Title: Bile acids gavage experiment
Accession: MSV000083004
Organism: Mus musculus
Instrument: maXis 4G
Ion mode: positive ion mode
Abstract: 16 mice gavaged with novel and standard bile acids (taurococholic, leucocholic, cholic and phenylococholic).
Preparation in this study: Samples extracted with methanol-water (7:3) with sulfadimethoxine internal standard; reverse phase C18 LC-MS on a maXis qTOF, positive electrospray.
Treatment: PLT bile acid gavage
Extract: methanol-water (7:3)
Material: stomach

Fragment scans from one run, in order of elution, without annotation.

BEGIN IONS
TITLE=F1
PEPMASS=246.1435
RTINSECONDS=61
86.1027 20
96.0490 10
98.0252 23
98.0503 24
107.0511 8
110.0284 83
110.0766 9
111.0302 7
113.1110 79
114.1103 13
120.0885 6
123.0656 7
124.0437 16
133.0325 9
141.1047 100
144.0712 7
166.0925 14
234.9515 9
END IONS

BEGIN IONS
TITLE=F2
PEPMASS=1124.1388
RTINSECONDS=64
132.1066 5
203.1396 100
204.1420 10
922.0179 11
923.0059 3
END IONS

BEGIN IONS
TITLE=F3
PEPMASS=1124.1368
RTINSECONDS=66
132.1059 5
203.1400 100
204.1432 17
282.1457 4
861.0989 3
922.0068 16
923.0149 3
929.4387 3
END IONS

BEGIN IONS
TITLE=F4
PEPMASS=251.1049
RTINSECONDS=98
86.0664 5
91.0557 6
107.0503 5
109.0724 7
118.0704 6
136.0700 6
136.9268 7
174.9882 8
180.9195 6
188.9738 8
198.9282 23
201.9396 7
204.0535 7
216.9373 11
224.0693 6
229.9177 6
234.9522 100
235.9465 9
END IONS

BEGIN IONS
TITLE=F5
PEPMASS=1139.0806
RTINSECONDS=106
218.0790 100
219.0823 20
871.6097 3
943.9848 10
END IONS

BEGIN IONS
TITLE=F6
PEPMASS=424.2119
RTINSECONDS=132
136.0734 4
137.0822 6
179.0447 9
183.0738 8
187.0777 4
192.0990 5
193.0618 5
216.1251 7
240.1309 6
247.1057 20
248.1093 4
264.1291 5
295.1104 8
309.1187 4
321.1220 10
339.1511 9
407.1926 4
424.2124 100
END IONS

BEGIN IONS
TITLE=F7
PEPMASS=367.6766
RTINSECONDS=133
129.1055 21
130.0692 22
142.0689 16
146.0649 19
156.0807 14
161.0746 17
184.0723 12
186.0979 15
188.0727 100
202.0871 20
218.0699 19
229.0952 33
244.1659 15
262.1138 12
276.1250 14
279.1352 19
281.1551 12
332.1071 23
END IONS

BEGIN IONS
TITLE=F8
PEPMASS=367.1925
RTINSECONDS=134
110.0741 15
129.1040 17
130.0672 18
144.0827 12
146.0641 30
156.0845 17
157.0952 12
183.0744 14
188.0712 48
218.0679 10
229.0952 24
230.1451 10
246.0890 9
258.1091 11
281.1481 13
332.0991 11
349.1384 13
367.1934 100
END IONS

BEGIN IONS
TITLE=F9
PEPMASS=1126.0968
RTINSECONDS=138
146.0589 3
188.0725 68
189.0752 14
205.0971 100
206.1047 18
227.0801 3
249.0591 5
787.1511 3
921.9625 5
922.0356 14
949.6957 4
950.1746 4
1054.2339 4
1065.8243 3
END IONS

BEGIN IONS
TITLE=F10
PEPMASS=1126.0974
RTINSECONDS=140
146.0635 5
188.0707 89
189.0711 7
190.0516 4
190.0679 4
205.0972 100
206.0984 5
280.0958 4
645.7830 5
844.7871 4
922.0176 26
923.0101 6
931.4612 4
998.4628 4
1019.8519 4
1035.6377 5
1096.1060 6
1103.7080 4
END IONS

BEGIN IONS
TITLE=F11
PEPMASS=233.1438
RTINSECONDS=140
83.0653 8
87.1032 4
95.0613 6
110.0752 100
111.0762 8
112.0774 5
119.0565 7
125.0133 4
142.1223 5
143.0630 4
146.0585 6
156.0794 29
157.0789 5
158.9304 4
170.0201 4
194.9941 5
198.9331 15
218.0394 5
END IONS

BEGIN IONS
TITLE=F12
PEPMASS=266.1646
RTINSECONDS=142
84.0840 14
91.0603 21
95.0645 14
110.0744 13
112.0912 37
115.0896 34
120.0841 100
129.1056 29
158.0984 18
164.0698 12
166.0892 35
175.1221 44
176.1206 20
178.0998 13
197.1039 19
216.1356 16
241.1273 30
259.1372 20
END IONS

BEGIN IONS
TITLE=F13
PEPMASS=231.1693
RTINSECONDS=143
83.0664 11
84.0880 8
86.1028 15
93.0381 7
95.0614 23
97.0847 6
100.0955 6
103.0585 7
110.0742 100
116.0737 23
132.0791 7
132.9792 7
138.9644 8
142.9370 7
150.9612 7
156.0792 9
197.9913 7
204.9428 8
END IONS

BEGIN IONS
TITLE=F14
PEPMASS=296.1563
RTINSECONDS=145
83.0647 5
84.0495 15
91.0796 3
103.0583 11
104.0604 4
108.0568 4
110.0733 13
120.0846 100
121.0898 7
129.1042 6
132.0828 5
139.0193 4
147.1148 5
156.0793 4
166.0817 5
192.1110 3
211.1241 4
272.9191 3
END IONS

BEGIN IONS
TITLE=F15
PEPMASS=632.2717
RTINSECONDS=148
85.0344 4
127.0387 4
145.0493 7
146.1215 8
217.1196 4
224.1278 6
230.1376 5
254.1399 5
272.1476 30
273.1516 7
290.1578 100
291.1624 14
434.2055 3
452.2104 8
614.2623 4
END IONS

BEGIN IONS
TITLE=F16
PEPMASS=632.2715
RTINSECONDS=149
127.0405 5
146.1197 9
158.1205 3
212.1270 5
224.1283 8
230.1350 4
254.1375 3
272.1479 38
273.1476 6
290.1582 100
291.1605 14
434.1916 3
452.2094 5
614.2664 4
END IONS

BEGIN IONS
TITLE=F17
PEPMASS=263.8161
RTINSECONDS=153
84.0857 16
86.1021 17
93.0496 12
110.0756 100
112.0924 14
129.1057 22
156.0794 30
158.0897 8
166.0677 9
175.1248 15
178.1344 15
186.1243 18
188.0656 8
207.0892 19
214.1193 8
244.9265 9
251.1454 9
252.1090 18
END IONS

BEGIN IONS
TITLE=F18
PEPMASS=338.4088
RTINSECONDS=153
84.0521 14
84.0838 20
86.1031 10
102.0572 11
110.0757 100
129.1041 47
136.0720 10
156.0837 11
166.0618 13
175.1153 12
185.1005 17
199.1133 11
201.1224 24
209.0992 10
213.0929 12
225.0994 12
235.0828 11
256.1698 10
END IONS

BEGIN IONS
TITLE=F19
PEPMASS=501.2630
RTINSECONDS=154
86.1036 14
120.0874 10
129.1045 9
141.1051 11
169.1003 7
174.0916 6
183.1128 17
185.0957 19
187.1089 100
188.1108 7
200.1400 12
211.1029 7
228.1376 18
256.1276 6
274.1380 17
280.1275 6
286.1814 6
298.1343 6
END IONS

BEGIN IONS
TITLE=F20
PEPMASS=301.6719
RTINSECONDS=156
84.0869 19
86.1014 57
110.0748 100
112.0902 20
115.0901 31
129.1049 46
136.0801 26
137.0665 16
155.0912 16
157.1037 20
172.1098 18
173.1295 36
174.1298 16
185.1035 21
197.1034 28
212.1369 20
217.1076 17
254.1570 19
END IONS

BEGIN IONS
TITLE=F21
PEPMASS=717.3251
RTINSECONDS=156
136.0779 7
182.1185 20
210.1160 13
231.1719 69
232.1665 8
240.1226 8
276.1386 8
309.1797 100
310.1815 12
339.1903 77
340.1906 17
357.1982 51
358.2053 18
373.1901 9
375.2120 67
376.2164 14
519.2594 10
537.2567 8
END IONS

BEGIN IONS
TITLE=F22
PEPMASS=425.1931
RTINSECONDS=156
84.0873 19
86.0995 24
97.0306 9
110.0739 24
120.0848 25
129.1044 27
130.0519 11
130.0911 9
136.0773 24
155.0832 9
164.1106 11
183.0761 9
194.1188 16
212.1289 24
230.1385 100
239.1450 10
276.0879 8
341.1555 14
END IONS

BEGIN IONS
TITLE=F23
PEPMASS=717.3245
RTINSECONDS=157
135.0071 12
210.1078 22
229.1542 29
231.1675 25
245.1297 12
259.1017 11
307.1638 36
309.1805 100
310.1808 27
339.1887 49
340.1857 20
357.1980 52
358.2044 15
373.1896 14
375.2076 61
537.2599 16
714.4345 27
715.4352 16
END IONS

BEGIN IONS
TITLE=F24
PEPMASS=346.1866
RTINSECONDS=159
84.0511 30
84.0871 22
86.1012 21
91.0610 33
102.0583 18
110.0738 60
112.0913 13
116.0748 13
119.0501 28
120.0840 19
129.1047 42
136.0798 100
144.0682 55
162.0767 34
163.0804 11
169.1331 13
195.0807 11
254.1526 17
END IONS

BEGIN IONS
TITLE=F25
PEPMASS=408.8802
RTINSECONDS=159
84.0487 20
86.1019 23
110.0750 34
129.1042 63
136.0786 44
155.0830 35
167.0847 23
173.1304 34
181.0616 36
183.1146 19
199.0733 36
201.1243 25
217.0821 100
242.1129 18
245.0773 22
277.1435 19
303.2144 19
312.1772 18
END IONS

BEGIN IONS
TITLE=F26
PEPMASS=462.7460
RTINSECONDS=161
86.1010 25
101.0772 18
110.0755 21
120.0846 30
129.1045 52
130.1043 18
131.1222 28
136.0776 27
156.0778 100
173.0916 17
201.1254 27
212.1040 22
227.1127 45
228.1164 19
240.0961 18
242.1516 38
326.1467 18
427.2263 33
END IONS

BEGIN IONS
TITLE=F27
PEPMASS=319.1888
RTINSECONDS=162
84.0863 43
86.1021 41
110.0755 47
115.0898 14
120.0854 26
129.1045 100
136.0765 16
139.0889 14
144.0686 12
155.1199 39
175.1178 28
184.1150 13
197.1040 12
209.0912 25
226.1202 27
243.1284 11
245.1088 20
272.1690 11
END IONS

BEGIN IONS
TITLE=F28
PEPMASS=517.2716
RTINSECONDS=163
110.0755 25
129.1051 25
157.1314 13
183.1111 18
185.1291 19
186.0889 14
187.1057 31
188.1091 10
197.1241 13
215.1393 100
216.0966 18
216.1404 24
217.0947 10
230.1118 16
284.1488 10
369.1379 12
515.2742 12
517.2672 12
END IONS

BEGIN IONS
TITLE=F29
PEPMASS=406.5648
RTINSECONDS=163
84.0871 20
86.1019 21
110.0755 58
120.0839 28
129.1063 88
132.1072 35
136.0784 56
147.0807 33
159.1171 29
169.1001 30
173.1291 100
175.0714 40
187.1098 35
201.0897 25
201.1253 56
215.1380 25
219.1357 66
288.1579 20
END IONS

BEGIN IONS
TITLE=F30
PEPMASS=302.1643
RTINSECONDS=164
86.1032 9
110.0762 9
115.0579 10
120.0850 8
129.1039 28
130.0670 12
132.0836 29
133.0635 11
136.0792 7
141.1045 8
142.0671 10
159.0945 28
170.0618 100
171.0657 16
173.1307 7
186.1247 18
224.1049 7
285.1907 8
END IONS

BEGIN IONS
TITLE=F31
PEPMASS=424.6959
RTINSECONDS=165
110.0755 41
120.0842 100
129.1048 78
136.0818 27
145.1010 18
147.0788 15
164.1098 22
175.1190 27
186.1250 23
191.1181 20
200.1292 18
212.1034 24
212.1346 18
230.1367 35
240.0938 21
255.1424 22
341.1484 29
373.1734 18
END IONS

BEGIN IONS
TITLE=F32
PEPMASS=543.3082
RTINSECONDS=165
110.0736 14
129.1053 22
130.0492 9
136.0772 10
147.0783 20
169.0963 9
169.1350 98
170.1377 12
185.1618 8
197.1285 100
198.1312 9
216.1008 10
217.0845 10
227.1068 9
234.1087 47
235.1115 8
310.2117 9
543.3140 10
END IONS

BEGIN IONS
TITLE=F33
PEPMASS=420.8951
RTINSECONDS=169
84.0860 23
86.1023 20
110.0740 28
120.0860 10
129.1048 100
130.1053 14
136.0795 80
143.1223 10
155.0837 12
173.1285 12
175.1187 12
183.1492 11
185.1650 12
201.1240 11
209.0934 9
213.1242 21
226.1145 18
244.1307 13
END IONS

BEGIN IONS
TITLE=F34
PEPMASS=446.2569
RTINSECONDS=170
84.0510 45
110.0739 79
117.1053 100
120.0822 31
129.1045 90
136.0774 55
155.0826 29
171.0793 34
183.1148 34
185.1071 29
188.1015 33
194.0803 48
198.0904 54
201.1241 41
211.1112 64
219.1335 31
228.1362 91
329.1801 49
END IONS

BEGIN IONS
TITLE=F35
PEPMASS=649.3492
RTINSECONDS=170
130.0531 38
147.0789 97
183.0773 20
200.1045 44
241.0838 14
242.1479 39
257.1255 50
258.1081 81
259.1077 14
275.1339 100
314.1440 23
330.1395 19
388.2185 29
455.7406 16
516.2791 12
576.8254 13
583.3256 18
649.3522 34
END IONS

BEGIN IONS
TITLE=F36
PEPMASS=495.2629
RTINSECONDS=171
84.0855 22
86.1028 31
110.0734 29
120.0846 26
129.1066 100
136.0773 86
185.0951 30
185.1661 26
187.1085 61
201.1243 43
216.0985 21
216.1375 33
230.1121 30
233.1305 46
258.0999 21
275.1257 33
275.1711 29
284.1205 23
END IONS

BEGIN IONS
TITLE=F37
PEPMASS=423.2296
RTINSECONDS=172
84.0856 32
102.0591 26
110.0753 88
112.0883 19
116.0740 27
120.0831 68
129.1031 55
136.0776 100
150.0956 24
175.1199 22
187.0669 20
195.0811 20
209.0861 19
210.1095 18
213.1316 18
216.1327 26
228.1249 20
341.1569 22
END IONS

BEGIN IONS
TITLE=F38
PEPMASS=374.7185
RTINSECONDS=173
84.0866 20
86.1008 22
103.0590 9
110.0738 29
120.0839 100
129.1049 58
130.0865 8
136.0786 28
144.0665 9
147.0789 16
165.1042 24
183.1494 13
187.1452 39
189.1251 9
199.1807 14
239.1530 17
240.1329 25
276.1298 13
END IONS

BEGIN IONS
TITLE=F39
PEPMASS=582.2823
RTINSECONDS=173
84.0869 25
110.0740 13
120.0826 19
129.1044 42
130.0511 14
136.0748 15
173.1318 11
187.1489 11
195.1126 11
201.1232 21
227.1116 13
231.1228 11
339.2017 15
354.1564 12
364.1938 13
451.2296 20
452.2267 13
582.2853 100
END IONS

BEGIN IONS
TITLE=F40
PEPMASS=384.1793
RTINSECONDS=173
84.0865 44
86.1013 41
110.0758 79
113.0758 16
120.0836 78
129.1068 100
130.1098 21
136.0781 92
141.1070 17
157.0971 21
182.0867 16
183.1507 47
185.0941 27
187.1057 39
201.1250 17
211.1444 17
284.1281 24
296.1317 20
END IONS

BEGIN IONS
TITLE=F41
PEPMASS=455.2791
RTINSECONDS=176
84.0859 14
86.0996 10
102.0604 11
104.0567 8
110.0754 35
120.0870 15
129.1066 45
136.0777 22
155.0836 8
169.1035 7
169.1389 15
173.1312 9
183.1492 11
185.0966 20
195.0757 8
229.1296 9
239.1358 100
240.1395 24
END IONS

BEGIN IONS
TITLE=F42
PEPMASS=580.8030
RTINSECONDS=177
110.0716 14
147.0780 11
185.1645 100
186.1681 16
187.1439 24
213.1239 26
213.1596 81
214.1640 18
215.1437 17
284.1290 11
296.1964 21
302.1309 26
314.2058 36
359.1912 12
362.1562 11
433.1970 16
578.2868 10
580.8104 35
END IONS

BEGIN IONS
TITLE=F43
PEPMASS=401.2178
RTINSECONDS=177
84.0858 12
86.1002 23
110.0753 100
115.0906 9
129.1050 43
133.0640 21
136.0786 22
155.0898 9
156.0780 9
157.0635 11
157.1072 12
175.0739 17
178.1350 9
181.1106 22
201.1238 14
209.1047 32
213.1626 10
223.1542 11
END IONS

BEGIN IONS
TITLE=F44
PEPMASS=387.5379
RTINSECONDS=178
84.0876 22
86.1031 49
101.0746 18
110.0756 100
120.0849 25
129.1062 53
136.0786 30
141.1046 16
171.1517 26
183.1460 18
185.1655 29
187.1440 69
197.1275 17
201.1241 22
225.1004 18
235.1175 20
296.1376 16
302.1310 21
END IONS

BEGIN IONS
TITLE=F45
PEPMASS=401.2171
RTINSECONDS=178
84.0863 22
86.1021 21
110.0752 100
116.0752 27
120.0847 29
129.1050 94
133.0633 35
136.0784 54
166.0616 21
181.1078 21
183.1515 29
187.1099 27
201.1256 29
202.1058 19
209.1063 28
225.1709 29
253.1691 22
288.2032 19
END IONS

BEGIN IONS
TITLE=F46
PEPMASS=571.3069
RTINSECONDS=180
86.1024 14
110.0755 12
129.1038 11
183.1499 16
187.1077 12
187.1450 36
197.1275 15
211.1438 12
215.1393 46
231.0972 11
245.1886 18
323.1949 100
324.1966 20
325.1851 25
326.1764 11
353.2043 21
371.2125 13
533.2718 14
END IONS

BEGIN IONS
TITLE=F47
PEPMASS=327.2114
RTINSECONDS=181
84.0862 7
103.0583 23
110.0744 16
112.0916 20
115.0884 15
120.0849 100
129.1044 22
130.0687 9
136.0772 15
136.0913 12
138.0625 25
140.0831 10
141.1071 8
155.0832 21
172.1080 12
185.1022 8
197.1061 48
214.1352 7
END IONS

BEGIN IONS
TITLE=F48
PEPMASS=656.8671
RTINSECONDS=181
130.0528 26
147.0785 57
215.1390 28
228.1353 63
242.1512 23
257.1255 48
258.1052 43
275.1335 92
283.1387 21
338.2014 28
370.2056 19
388.2203 21
401.2378 100
402.2403 23
425.2083 29
516.2790 20
526.2573 38
656.8608 24
END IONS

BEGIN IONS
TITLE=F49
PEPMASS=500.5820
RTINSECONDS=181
86.1023 37
110.0740 79
120.0840 52
129.1041 78
136.0789 40
147.0821 32
156.0792 98
157.1340 60
161.0959 35
201.1249 46
225.0986 39
229.1524 35
242.1493 100
260.1598 56
296.1347 35
344.1447 47
362.1577 54
423.2314 66
END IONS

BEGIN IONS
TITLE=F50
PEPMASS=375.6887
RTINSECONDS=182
84.0858 30
86.1007 44
110.0746 94
120.0848 78
129.1034 58
136.0789 20
141.1071 20
156.0805 100
157.1351 16
162.0807 15
169.0982 22
170.0948 14
175.1225 16
185.1646 22
197.1032 14
201.1219 17
247.1289 13
255.1452 22
END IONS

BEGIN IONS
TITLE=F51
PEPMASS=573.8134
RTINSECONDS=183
86.1019 15
110.0750 50
129.1060 24
147.0789 10
169.0983 12
201.1225 44
212.1057 12
213.1630 15
215.1390 100
216.1391 12
242.1523 11
315.1635 13
325.1759 15
326.1716 19
372.2096 11
466.7486 11
571.3007 12
573.8181 24
END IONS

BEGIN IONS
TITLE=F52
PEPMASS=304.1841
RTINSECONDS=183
84.0862 36
86.1026 100
91.0620 18
96.0503 11
103.0599 30
110.0752 30
120.0848 24
129.1019 21
130.0703 18
136.0802 10
146.1194 57
155.1207 14
173.1304 25
182.0819 16
197.1042 11
207.0558 10
221.0763 13
233.1516 17
END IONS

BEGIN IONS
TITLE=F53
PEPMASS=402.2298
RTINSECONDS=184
83.0642 26
84.0497 59
84.0866 60
86.1027 45
110.0752 100
120.0851 32
128.0867 52
129.0691 66
129.1058 70
136.0778 39
146.0952 24
146.1200 52
197.1301 93
211.1199 83
211.1518 28
239.1138 25
240.1007 29
256.1649 35
END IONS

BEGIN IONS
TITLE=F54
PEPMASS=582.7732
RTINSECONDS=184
86.1023 5
104.0583 5
110.0729 9
120.0864 8
129.1051 14
201.1245 100
202.1271 16
211.1441 6
226.1530 4
240.1004 4
241.1165 5
244.1678 5
296.1347 7
326.1677 5
338.1997 5
405.2003 6
433.1943 14
434.1932 6
END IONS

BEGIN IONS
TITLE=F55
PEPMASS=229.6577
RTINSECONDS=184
82.0726 7
84.0857 12
86.1013 9
99.0984 7
110.0754 10
112.0899 17
114.0601 8
115.0914 30
120.0865 15
127.0896 10
129.1038 11
138.0627 23
139.0641 7
155.0832 21
185.0975 10
197.1035 100
198.1082 31
214.1258 17
END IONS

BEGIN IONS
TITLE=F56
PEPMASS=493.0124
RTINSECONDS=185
86.1008 30
102.0600 33
110.0724 33
120.0844 31
129.1073 96
173.1313 39
180.1036 30
201.1232 48
240.1353 38
245.1257 35
251.1379 32
279.1332 57
281.1516 30
410.2268 100
416.2285 34
422.2280 45
440.2341 51
458.2458 47
END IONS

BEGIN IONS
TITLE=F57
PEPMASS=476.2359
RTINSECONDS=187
110.0753 100
120.0842 57
129.1044 51
130.0891 35
141.1053 29
147.1163 22
169.0991 44
209.1029 24
235.1098 29
247.1297 23
262.1400 34
275.1258 30
284.1230 21
296.1342 45
344.1465 25
362.1591 30
405.2033 31
433.1920 41
END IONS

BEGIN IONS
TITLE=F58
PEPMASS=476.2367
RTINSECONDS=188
110.0754 100
120.0841 41
129.1069 87
141.1036 49
143.1208 27
147.1132 39
169.1000 70
185.1648 54
209.1033 43
235.1097 43
242.1509 30
247.1306 27
262.1389 54
284.1237 42
296.1344 73
362.1595 37
405.1950 29
433.1933 42
END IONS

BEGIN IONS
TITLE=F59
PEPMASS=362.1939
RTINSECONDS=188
84.0497 38
84.0871 23
86.1026 41
98.0645 35
102.0592 44
110.0749 50
120.0839 54
126.0579 100
129.1056 49
143.0852 22
144.0682 35
146.1205 40
154.0542 32
171.0738 24
176.0820 16
189.0873 74
197.1302 68
201.1203 17
END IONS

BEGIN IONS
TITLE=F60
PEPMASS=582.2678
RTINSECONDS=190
84.0487 17
84.0863 31
86.1012 26
104.0575 19
110.0737 45
120.0862 37
129.1062 100
136.0772 41
169.1001 27
183.1500 22
197.1281 21
201.1275 19
228.1016 18
233.1256 27
240.1386 24
243.1269 17
261.1227 21
269.1186 17
END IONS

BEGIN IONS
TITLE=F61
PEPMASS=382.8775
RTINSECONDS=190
86.1020 23
110.0745 100
111.0767 14
120.0844 51
129.1045 67
136.0784 30
155.0843 32
156.0846 17
160.0770 21
169.1023 16
169.1324 14
170.0608 16
197.1325 18
201.1232 43
202.0898 23
223.1068 22
299.2181 19
327.2152 20
END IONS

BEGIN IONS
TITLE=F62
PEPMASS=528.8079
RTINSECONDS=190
86.1003 12
101.0751 17
117.1049 33
120.0845 16
129.1072 15
171.1139 11
194.0816 13
200.1401 28
203.1031 18
211.1092 43
228.1346 100
229.1404 15
242.1496 14
243.1357 29
260.1616 24
329.1821 20
509.3064 15
528.8119 11
END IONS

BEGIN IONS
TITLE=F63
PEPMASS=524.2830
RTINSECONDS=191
86.1007 5
110.0738 5
120.0837 5
129.1045 16
136.0790 8
147.0777 3
173.1279 4
183.1494 4
186.1247 15
197.1312 4
201.1231 6
243.1293 3
273.1200 100
274.1248 21
303.1412 4
361.2025 5
440.2160 3
509.3057 4
END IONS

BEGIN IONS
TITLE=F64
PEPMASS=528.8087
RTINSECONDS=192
86.1019 36
110.0751 31
117.1048 26
120.0855 28
129.1053 100
136.0793 44
173.1310 31
183.1519 41
185.1619 22
187.1097 24
197.1281 46
203.1035 31
228.1332 58
230.1344 22
243.1312 28
247.1112 41
260.1591 22
509.3069 23
END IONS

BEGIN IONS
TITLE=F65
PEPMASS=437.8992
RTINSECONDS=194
84.0853 20
110.0764 35
120.0852 40
129.1045 35
136.0793 39
166.0642 36
177.0882 53
197.1282 22
209.1397 23
213.1243 20
220.1066 29
230.1386 22
237.1339 100
238.1381 17
251.1489 20
350.2209 24
357.1798 28
405.1987 32
END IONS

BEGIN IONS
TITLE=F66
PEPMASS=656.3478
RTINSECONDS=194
129.1037 19
147.0798 19
166.0630 31
171.1520 33
177.0881 24
199.1431 26
211.1456 31
220.1074 24
226.1193 20
237.1336 100
258.1040 17
310.2070 25
350.2151 40
399.2599 64
400.2583 19
422.2360 17
468.2385 18
656.3506 50
END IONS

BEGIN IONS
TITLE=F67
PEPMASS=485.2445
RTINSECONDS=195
86.1021 33
120.0836 37
129.1041 95
136.0776 37
161.0954 26
173.0927 24
173.1322 39
183.1500 57
185.0927 58
186.1231 28
189.0870 24
211.1459 40
223.1100 40
243.1079 26
279.1331 78
280.1674 24
298.1777 26
376.1845 100
END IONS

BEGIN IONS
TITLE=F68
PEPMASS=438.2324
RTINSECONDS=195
86.1024 27
110.0752 41
120.0827 69
129.1059 100
130.0906 20
136.0780 78
159.0935 22
169.1386 25
185.1289 22
185.1660 23
187.1430 22
201.1248 30
202.0879 77
213.1250 24
237.1378 28
357.1777 73
359.1934 25
405.2010 32
END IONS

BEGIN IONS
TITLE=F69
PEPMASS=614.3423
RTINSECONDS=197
129.1066 18
159.0785 17
183.1510 13
185.1283 27
187.1078 15
217.1275 15
228.1320 20
229.1542 100
272.1598 16
343.2004 26
358.1981 13
360.1923 50
368.1893 26
369.1692 13
386.2004 36
387.2051 15
612.2933 13
614.3460 75
END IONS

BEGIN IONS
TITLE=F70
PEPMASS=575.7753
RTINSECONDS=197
84.0483 12
101.0780 15
110.0756 16
120.0834 27
129.1051 37
136.0814 13
145.0579 16
147.0803 23
173.0935 100
173.1291 12
186.0931 14
197.1327 13
213.1219 13
228.1314 13
243.1323 19
244.1385 13
279.1647 11
361.1527 13
END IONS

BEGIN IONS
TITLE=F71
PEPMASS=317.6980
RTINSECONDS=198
84.0854 7
86.1021 20
103.0586 15
110.0761 14
120.0842 100
121.0877 11
129.1055 41
132.1047 4
136.0828 5
138.1308 4
139.0874 4
157.1358 16
165.1031 7
183.1521 10
222.1207 13
239.1498 23
240.1348 15
241.1298 5
END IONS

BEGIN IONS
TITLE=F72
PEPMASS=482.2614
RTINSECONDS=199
86.1004 28
110.0735 39
120.0827 20
129.1037 100
136.0789 45
143.1208 19
156.0782 37
159.0772 21
159.0927 27
173.1317 53
183.1515 17
185.1675 17
187.1093 17
201.1250 43
215.1444 17
240.1304 24
251.1531 19
258.1470 30
END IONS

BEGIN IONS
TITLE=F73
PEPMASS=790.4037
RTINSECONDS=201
129.1066 89
169.0986 31
216.0978 24
226.1171 35
244.1301 51
257.1223 19
276.1322 66
300.1905 100
311.1730 19
387.2205 43
404.1914 41
421.2058 24
473.2121 21
474.2085 22
479.2466 24
491.2248 76
515.2794 35
790.4073 83
END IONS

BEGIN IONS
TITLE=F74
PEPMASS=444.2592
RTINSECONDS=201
84.0853 19
110.0754 62
120.0844 29
129.1039 80
136.0761 34
143.0820 19
183.1509 100
187.1466 29
201.1266 20
211.1443 39
214.1250 20
215.1410 34
230.1385 23
243.1340 21
357.1804 31
358.1800 42
405.2016 25
435.2294 25
END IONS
